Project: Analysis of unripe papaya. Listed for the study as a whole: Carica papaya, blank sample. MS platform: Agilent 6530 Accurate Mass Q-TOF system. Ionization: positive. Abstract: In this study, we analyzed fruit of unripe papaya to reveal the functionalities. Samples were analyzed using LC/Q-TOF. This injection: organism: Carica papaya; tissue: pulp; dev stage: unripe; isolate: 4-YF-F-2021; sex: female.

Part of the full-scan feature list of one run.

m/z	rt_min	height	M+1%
140.956	8.56	1.4e3	-
149.044	8.56	1.6e3	-
153.948	8.57	1.5e3	-
122.965	8.61	1.5e3	-
129.021	8.61	1.4e3	-
140.953	8.61	1.3e3	-
143.000	8.62	2.7e3	-
182.975	8.62	1.4e3	-
153.031	8.64	1.3e3	-
130.965	8.70	1.8e3	-
182.979	8.76	1.6e3	-
153.948	8.77	1.6e3	-
182.979	8.79	1.8e3	-
152.035	8.81	1.5e3	-
122.964	8.81	2.0e3	-
175.975	8.82	1.5e3	-
182.977	8.90	1.8e3	-
182.975	8.95	1.6e3	-
128.951	8.95	1.6e3	-
152.037	8.95	1.3e3	-
140.953	9.00	1.4e3	-
133.067	9.06	1.3e3	-
182.976	9.08	1.3e3	-
491.067	9.10	1.3e3	-
433.026	9.10	3.1e3	-
475.048	9.11	1.5e3	31
490.065	9.12	3.5e3	-
331.102	9.12	2.9e3	-
182.979	9.12	1.7e3	-
463.973	9.13	1.7e3	-
474.053	9.13	1.6e3	-
410.056	9.14	1.7e3	-
152.041	9.14	1.3e3	-
152.045	9.15	1.3e3	-
312.088	9.16	1.6e3	-
505.000	9.16	1.4e3	-
448.002	9.16	3.8e3	-
506.041	9.16	1.3e3	-
91.054	9.17	3.4e3	-
314.104	9.17	1.4e3	-
489.028	9.17	1.3e3	-
434.023	9.19	2.6e3	-
352.079	9.19	1.5e3	-
170.045	9.20	3.3e3	12
410.055	9.20	1.6e3	-
134.060	9.22	1.9e3	-
410.051	9.22	1.6e3	-
140.957	9.23	1.4e3	-
383.010	9.24	1.8e3	-
168.150	9.27	1.8e3	-
383.010	9.30	1.4e3	-
152.042	9.30	1.3e3	-
175.974	9.33	1.3e3	-
232.978	9.34	1.4e3	-
128.951	9.35	1.4e3	-
130.965	9.41	1.8e3	-
140.953	9.44	1.3e3	-
448.002	9.45	1.7e3	-
223.987	9.46	1.4e3	-
158.001	9.46	2.1e3	-
153.033	9.47	1.5e3	-
128.024	9.47	1.3e3	-
232.978	9.50	1.4e3	-
129.021	9.51	1.4e3	-
182.978	9.53	2.1e3	-
128.951	9.55	1.5e3	-
232.979	9.59	1.3e3	-
223.988	9.69	1.4e3	-
130.965	9.70	1.9e3	-
66.019	9.71	1.7e3	-
129.023	9.72	1.3e3	-
182.980	9.73	1.7e3	-
151.949	9.74	2.5e3	-
129.019	9.75	1.4e3	-
143.000	9.75	2.7e3	-
232.979	9.80	1.3e3	-
112.956	9.83	1.5e3	-
122.962	9.85	1.9e3	-
128.025	9.85	1.7e3	-
129.022	9.89	1.4e3	-
182.979	9.90	1.9e3	-
128.952	9.92	1.6e3	-
158.001	9.94	2.4e3	-
153.951	9.96	1.4e3	-
152.036	9.97	1.5e3	-
157.999	9.98	2.0e3	-
182.980	9.99	1.8e3	-
223.987	9.99	1.4e3	-
153.031	10.01	1.3e3	-
232.979	10.05	1.5e3	-
152.035	10.05	1.5e3	-
142.999	10.06	2.4e3	-
175.975	10.07	1.5e3	-
153.034	10.09	1.3e3	-
129.022	10.12	1.4e3	-
223.986	10.12	1.3e3	-
151.949	10.14	2.4e3	-
153.948	10.14	1.5e3	-
152.035	10.14	1.5e3	-
143.000	10.15	2.9e3	-
182.976	10.17	1.8e3	-
149.043	10.21	1.3e3	-
140.952	10.22	1.5e3	-
182.978	10.27	1.9e3	-
153.948	10.27	1.5e3	-
130.965	10.32	1.9e3	-
149.952	10.33	3.7e3	-
175.977	10.33	1.4e3	-
182.981	10.34	2.1e3	-
142.959	10.34	1.3e3	-
232.979	10.42	1.3e3	-
151.947	10.44	1.8e3	-
133.066	10.44	1.4e3	-
153.949	10.45	1.6e3	-
143.001	10.48	2.8e3	-
182.981	10.49	1.8e3	-
128.025	10.50	1.9e3	-
153.033	10.52	1.3e3	-
152.036	10.53	1.6e3	-
151.949	10.56	2.2e3	-
152.038	10.58	1.3e3	-
232.977	10.59	1.3e3	-
182.975	10.62	1.7e3	-
149.042	10.62	1.5e3	-
175.976	10.63	1.5e3	-
140.956	10.63	1.8e3	-
223.986	10.64	1.4e3	-
96.961	10.66	1.9e3	-
182.981	10.66	1.8e3	-
153.950	10.66	1.3e3	-
111.010	10.66	2.8e3	-
149.953	10.66	3.7e3	-
152.036	10.66	1.5e3	-
232.981	10.66	1.5e3	-
128.954	10.68	1.4e3	-
158.002	10.69	2.2e3	-
151.950	10.71	2.3e3	-
185.062	10.73	1.3e3	-
128.024	10.73	1.4e3	-
129.019	10.74	1.4e3	-
140.955	10.75	1.4e3	-
175.975	10.76	1.3e3	-
114.983	10.80	1.4e3	-
99.970	10.83	1.3e3	-
232.979	10.84	1.3e3	-
143.001	10.85	2.7e3	-
153.947	10.88	1.5e3	-
151.950	10.90	2.1e3	-
128.952	10.90	1.7e3	-
149.044	10.92	1.6e3	-
223.988	10.93	1.3e3	-
140.954	10.93	1.4e3	-
158.004	10.95	2.0e3	-
129.021	10.95	1.5e3	-
133.069	10.98	1.3e3	-
182.982	10.99	1.9e3	-
223.989	11.00	1.3e3	-
182.976	11.00	1.7e3	-
153.033	11.02	1.3e3	-
140.957	11.03	1.5e3	-
128.025	11.07	2.0e3	-
111.010	11.12	2.8e3	-
151.948	11.12	1.9e3	-
142.961	11.13	1.3e3	-
143.001	11.14	2.6e3	-
182.980	11.15	2.1e3	-
129.021	11.15	1.5e3	-
122.964	11.16	1.5e3	-
158.001	11.17	2.2e3	-
140.956	11.18	1.6e3	-
175.975	11.18	1.4e3	-
153.948	11.19	1.5e3	-
143.001	11.22	2.6e3	-
153.032	11.22	1.4e3	-
129.024	11.22	1.4e3	-
140.957	11.27	1.3e3	-
68.982	11.29	1.6e3	-
128.952	11.29	1.5e3	-
176.930	11.29	1.3e3	-
186.959	11.29	1.3e3	-
232.978	11.31	1.3e3	-
122.964	11.32	1.7e3	-
129.022	11.33	1.4e3	-
116.053	11.33	1.6e3	-
128.023	11.36	1.4e3	-
111.010	11.37	2.9e3	-
143.000	11.38	3.2e3	-
153.950	11.39	1.5e3	-
182.981	11.39	1.8e3	-
158.004	11.41	2.1e3	-
152.036	11.43	1.8e3	-
140.954	11.43	1.4e3	-
112.006	11.44	2.8e3	-
128.026	11.45	1.8e3	-
168.050	11.46	3.9e3	-
151.950	11.46	2.2e3	-
158.001	11.46	2.1e3	-
84.960	11.48	3.9e3	-
232.980	11.48	1.6e3	-
158.004	11.50	1.8e3	-
